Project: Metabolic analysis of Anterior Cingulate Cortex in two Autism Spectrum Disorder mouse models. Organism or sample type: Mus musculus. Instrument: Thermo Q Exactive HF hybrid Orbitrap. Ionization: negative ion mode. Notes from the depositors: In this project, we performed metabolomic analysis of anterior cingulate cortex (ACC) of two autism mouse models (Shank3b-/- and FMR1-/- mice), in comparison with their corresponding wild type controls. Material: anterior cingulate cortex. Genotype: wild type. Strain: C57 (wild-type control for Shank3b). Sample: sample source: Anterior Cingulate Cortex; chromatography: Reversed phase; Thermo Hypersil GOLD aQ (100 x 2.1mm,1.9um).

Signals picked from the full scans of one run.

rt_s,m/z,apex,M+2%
590,115.899,2.8e5,-
590,235.909,1.5e5,-
591,115.916,1.3e5,-
592,236.036,1.0e5,-
592,115.900,2.5e5,-
593,115.943,2.9e5,-
593,116.951,1.8e5,-
593,236.038,1.5e5,-
594,235.040,1.6e5,-
595,116.907,1.5e5,-
596,115.900,2.5e5,-
597,115.945,1.8e5,-
597,115.917,1.3e5,-
597,236.043,1.3e5,-
597,115.898,3.0e5,-
597,173.119,2.6e5,-
599,235.906,1.2e5,-
599,115.945,1.7e5,-
599,297.135,1.5e5,-
600,235.909,1.4e5,-
600,199.134,1.9e5,-
601,236.038,1.4e5,-
602,235.909,1.4e5,-
603,221.082,2.2e5,-
603,373.022,1.2e5,-
603,228.161,6.4e5,-
604,236.041,1.4e5,-
604,241.074,1.1e5,-
605,115.944,3.0e5,-
605,115.899,3.0e5,-
605,116.907,1.8e5,-
607,116.953,1.5e5,-
608,115.917,1.0e5,-
608,115.916,1.4e5,-
608,129.093,1.0e6,-
608,237.978,1.1e5,-
609,115.943,3.0e5,-
609,236.038,1.4e5,-
609,165.041,5.0e5,-
609,149.010,3.1e5,-
609,115.898,2.7e5,-
611,235.909,1.3e5,-
613,115.944,2.8e5,-
613,236.042,1.4e5,-
614,115.916,1.4e5,-
615,236.037,1.1e5,-
616,115.897,1.5e5,-
616,141.093,1.5e5,-
616,236.039,1.4e5,-
617,163.077,1.2e5,-
617,235.906,1.1e5,-
618,115.916,1.5e5,-
618,115.943,2.9e5,-
619,115.900,2.4e5,-
620,265.112,1.3e5,-
621,115.925,1.7e5,-
622,115.900,2.3e5,-
624,116.906,1.7e5,-
624,274.049,1.1e5,-
624,200.174,1.1e5,-
624,472.239,1.1e5,-
624,500.209,1.1e5,-
624,116.934,1.1e5,-
626,115.900,2.6e5,-
626,116.907,1.5e5,-
626,235.911,1.1e5,-
626,115.944,2.9e5,-
627,116.952,1.7e5,-
627,115.916,1.4e5,-
627,236.038,1.3e5,-
629,369.229,2.6e5,-
629,115.943,2.8e5,-
629,223.029,1.9e5,-
629,116.951,1.6e5,-
630,115.926,1.5e5,-
630,237.978,1.0e5,-
630,115.898,3.1e5,-
630,115.917,1.2e5,-
632,301.160,1.6e5,-
636,236.042,1.1e5,-
636,115.899,3.0e5,-
636,116.907,1.7e5,-
636,235.911,1.2e5,-
637,243.161,6.9e5,-
637,115.943,3.1e5,-
637,115.916,1.5e5,-
638,201.150,2.5e5,-
639,116.952,1.8e5,-
639,236.039,1.3e5,-
641,115.898,2.9e5,-
641,173.119,2.6e5,-
641,116.905,1.6e5,-
641,115.916,1.4e5,-
641,235.907,1.1e5,-
642,115.944,3.1e5,-
642,498.193,1.7e5,-
643,295.123,1.3e5,-
643,236.042,1.2e5,-
644,115.926,1.6e5,-
645,255.070,2.0e5,-
